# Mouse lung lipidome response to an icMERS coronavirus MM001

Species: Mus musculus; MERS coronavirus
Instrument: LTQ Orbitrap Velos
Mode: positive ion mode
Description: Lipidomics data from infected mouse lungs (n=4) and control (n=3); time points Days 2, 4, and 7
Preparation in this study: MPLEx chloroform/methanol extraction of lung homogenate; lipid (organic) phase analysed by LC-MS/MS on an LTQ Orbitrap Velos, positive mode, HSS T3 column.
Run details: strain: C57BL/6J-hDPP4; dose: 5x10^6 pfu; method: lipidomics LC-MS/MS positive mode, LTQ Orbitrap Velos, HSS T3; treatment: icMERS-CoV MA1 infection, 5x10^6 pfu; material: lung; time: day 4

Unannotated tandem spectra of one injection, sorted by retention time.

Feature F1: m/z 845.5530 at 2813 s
[184.073:100], [264.268:45], [265.272:34], [606.552:19], [207.998:11], [282.280:6], [660.504:5], [283.283:5], [505.232:5], [521.514:4], [252.268:4], [142.050:4], [263.043:4], [253.272:4], [165.066:3], [185.077:3], [125.000:3], [95.085:3], [339.296:3], [505.521:3], [341.305:3], [120.966:2], [135.118:2], [485.356:2], [491.497:2]

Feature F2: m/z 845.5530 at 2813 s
[606.787:100], [585.648:72], [827.753:30], [605.655:20], [521.613:19], [503.610:17], [264.308:11], [660.640:11], [184.016:10], [505.356:9], [520.557:8], [811.937:6], [502.612:5], [559.454:5], [758.650:4], [683.805:3], [828.702:3], [485.512:2], [785.619:2], [809.872:2]

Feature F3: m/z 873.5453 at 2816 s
[613.632:100], [855.859:52], [578.585:14], [688.833:12], [813.616:9], [678.735:7], [814.757:5], [327.274:5], [786.295:5], [343.394:4], [856.761:4], [612.947:4], [184.189:4], [651.656:3], [838.372:3], [269.318:3], [728.768:3], [775.753:3], [605.627:3], [513.277:3], [614.577:3], [815.781:3], [732.715:3], [353.219:3], [688.141:3], [842.066:2], [829.585:2], [282.799:2]

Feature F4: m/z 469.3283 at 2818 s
[329.185:100], [451.467:53], [452.436:23], [330.239:18], [217.215:14], [189.102:10]

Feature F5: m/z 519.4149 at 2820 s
[501.586:100], [502.561:16], [459.483:9], [511.214:8], [463.497:6], [483.565:5], [487.582:4], [477.465:4], [510.363:4], [461.554:4], [503.392:4], [474.546:4], [151.180:3], [473.491:3], [484.557:2], [445.451:2], [443.429:2], [500.593:2]

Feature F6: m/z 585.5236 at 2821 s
[473.280:100], [529.343:34], [417.218:17], [109.101:2], [323.177:2], [95.086:2]

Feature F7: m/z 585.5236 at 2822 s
[529.440:100], [530.455:8], [473.368:8], [269.245:7], [567.627:4], [568.527:4], [203.193:2], [281.312:2]

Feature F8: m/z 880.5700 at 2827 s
[183.988:100], [862.676:31], [184.981:27], [793.620:21], [186.014:7], [822.822:7], [695.524:6], [625.710:5], [569.524:5], [551.381:4], [820.777:3], [821.938:3], [836.725:3], [552.315:3], [756.543:2], [845.775:2], [494.302:2], [502.442:2], [844.851:2]

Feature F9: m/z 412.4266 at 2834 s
[301.141:100], [394.403:24], [189.016:19], [171.006:8], [184.073:8], [352.393:7], [338.373:6], [195.103:5], [262.013:4]

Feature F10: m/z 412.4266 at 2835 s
[394.423:100], [412.432:100], [301.175:37], [377.401:31], [342.371:15], [352.413:14], [167.184:7], [359.403:6], [280.186:5], [123.133:5], [313.317:5], [99.122:5], [366.804:5], [376.431:4], [354.363:4], [227.104:4], [298.330:4], [281.166:4], [284.349:4], [171.161:3], [311.339:3], [380.431:3], [165.106:3], [189.110:3], [396.427:3], [155.130:2], [168.029:2], [137.111:2]

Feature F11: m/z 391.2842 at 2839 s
[149.009:100], [279.170:98], [113.114:37], [261.162:19], [167.042:19], [71.105:18]

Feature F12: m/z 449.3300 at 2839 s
[291.202:100], [431.485:100], [141.119:75], [290.173:66], [142.159:53], [391.402:27], [309.229:21], [432.289:20], [289.062:18], [307.283:12], [281.250:9], [433.081:9], [123.155:9], [389.440:9], [169.055:9], [86.124:7], [168.117:7], [351.340:7], [421.678:6], [390.466:6], [387.409:5], [149.134:5], [419.654:5], [415.004:4], [386.364:4], [219.276:4], [287.926:4], [393.395:4]

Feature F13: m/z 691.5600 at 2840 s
[184.073:100], [185.077:27], [186.077:12]

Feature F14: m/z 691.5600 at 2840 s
[184.108:100], [185.096:30], [673.703:16], [186.098:12], [567.521:5], [672.712:3]

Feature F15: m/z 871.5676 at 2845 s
[611.622:100], [853.785:8], [585.451:4], [754.767:2], [281.320:2], [686.720:2]

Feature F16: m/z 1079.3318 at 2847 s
[1060.924:100], [1061.941:96], [909.883:31], [975.768:28], [1021.285:28], [843.750:21], [991.894:21], [1070.168:18], [893.450:17], [1047.790:17], [1046.871:17], [687.599:15], [402.917:15], [826.307:14], [821.021:14], [827.769:14], [654.756:13], [894.836:13], [588.464:13], [1032.893:13], [982.247:13], [759.553:12], [877.746:12], [627.579:12], [452.094:12], [938.395:12], [731.647:12], [874.816:12]

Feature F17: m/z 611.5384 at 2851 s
[356.179:100], [269.323:74], [355.171:72], [357.142:37], [203.220:20], [593.743:19], [287.307:18], [271.273:14], [553.667:11], [177.150:9], [281.208:9], [171.064:8], [594.609:8], [221.142:8], [578.309:7], [343.325:7], [282.103:6], [157.193:6], [149.188:6], [283.251:6], [131.122:5], [163.189:5], [185.206:5], [135.112:5], [555.438:5], [371.268:5], [201.244:5], [159.158:5]

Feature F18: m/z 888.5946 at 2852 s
[703.706:100], [628.782:67], [870.832:50], [871.787:23], [702.852:18], [830.714:16], [809.870:16], [627.639:8], [701.835:7], [607.807:6], [829.737:6], [852.981:5], [843.619:5], [372.403:5], [856.761:4], [812.762:4], [636.627:4], [605.705:4], [747.589:4], [528.442:4], [757.922:4], [859.538:4], [766.922:4], [854.005:3], [306.207:3], [767.703:3], [825.832:3], [752.788:3]

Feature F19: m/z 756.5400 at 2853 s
[184.092:100], [615.637:40], [185.062:31], [697.577:19], [186.063:10], [738.787:7], [573.669:4], [460.518:4], [739.643:3]

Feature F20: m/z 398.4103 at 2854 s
[299.336:100], [381.394:67], [255.227:27], [199.150:20], [353.438:13], [267.265:10], [338.380:9], [325.247:6], [227.240:6], [251.282:5], [113.122:5], [355.751:5], [340.376:4], [339.213:4], [309.293:3], [203.199:3], [335.389:3], [329.348:3], [235.259:3], [145.136:3], [256.104:2], [382.302:2], [289.152:2]

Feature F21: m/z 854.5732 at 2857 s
[836.831:100], [767.703:47], [837.747:42], [184.116:41], [669.759:33], [470.499:29], [794.818:15], [795.866:12], [818.785:12], [588.564:10], [819.993:9], [550.438:9], [713.753:9], [796.693:8], [580.678:7], [655.883:7], [822.824:7], [756.719:7], [385.439:7], [780.751:7], [714.709:7], [602.657:6], [774.912:6], [749.648:5], [811.747:5], [410.310:5], [820.799:5], [587.646:5]

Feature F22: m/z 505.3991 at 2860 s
[487.559:100], [449.357:37], [447.542:23], [463.306:16], [362.301:14], [459.485:12], [307.231:11], [386.448:9], [497.052:9], [489.432:8], [488.436:8], [431.431:8], [497.797:7], [255.290:7], [469.717:6], [476.391:5], [391.704:5], [269.294:5], [393.216:5], [108.970:4], [419.462:4], [405.496:3], [473.502:3], [189.243:3], [486.282:3], [194.814:3], [457.474:3], [194.194:3]

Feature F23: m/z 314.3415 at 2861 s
[296.357:100], [297.441:11]

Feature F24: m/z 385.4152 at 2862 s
[367.420:100], [368.332:8], [255.200:6], [109.057:6], [213.235:5], [311.301:5], [273.316:5], [133.128:5], [341.291:4], [219.239:4], [241.219:4], [271.312:4], [129.090:3], [293.346:3], [296.796:3], [353.367:3], [357.334:3], [231.289:3], [161.176:3], [325.386:2], [211.216:2], [243.291:2], [163.078:2], [205.196:2], [173.201:2], [369.262:2], [201.197:2], [303.359:2]

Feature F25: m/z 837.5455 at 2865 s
[184.073:100], [652.535:26], [837.553:16], [185.077:7], [801.545:5], [654.616:5], [109.101:4], [121.101:3], [778.616:3], [235.045:3], [95.086:2], [339.289:2], [651.527:2], [353.392:2]

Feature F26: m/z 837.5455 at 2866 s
[652.704:100], [819.770:12], [651.836:12], [778.819:3], [653.305:3], [696.811:2], [739.802:2]

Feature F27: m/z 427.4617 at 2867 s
[315.310:100], [269.218:72], [185.092:52], [409.353:30], [287.185:22], [297.304:19], [203.140:13], [129.058:8], [356.421:8], [392.470:7], [369.394:6], [367.348:5], [382.416:4], [368.323:4], [385.392:3], [341.386:3], [313.375:3], [398.437:3], [339.324:3], [329.350:2], [186.084:2], [111.134:2], [237.253:2]

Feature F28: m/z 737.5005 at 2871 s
[552.641:100], [596.595:63], [184.150:24], [551.638:8], [595.603:7], [556.788:7], [719.788:7], [557.771:5], [185.118:5], [677.545:3], [720.765:3], [186.176:3], [597.446:3], [728.687:2], [679.625:2], [639.766:2], [553.538:2]

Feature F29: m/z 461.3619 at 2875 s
[289.155:100], [141.090:78], [303.228:74], [155.112:58], [99.094:37], [307.218:36], [321.226:23], [443.516:11], [149.136:7], [442.788:3], [403.383:2]

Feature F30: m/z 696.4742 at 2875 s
[363.172:100], [311.294:84], [364.175:82], [567.324:72], [221.153:50], [623.383:44], [420.238:39], [511.259:36], [633.409:35], [222.157:31], [184.073:27], [528.256:23], [419.230:21], [679.440:16], [584.328:15], [640.378:14], [495.255:14], [527.253:13], [141.157:11], [179.057:10], [348.075:10], [336.800:10], [307.111:9], [328.094:9], [143.953:9], [314.807:9], [435.674:8], [101.062:7]
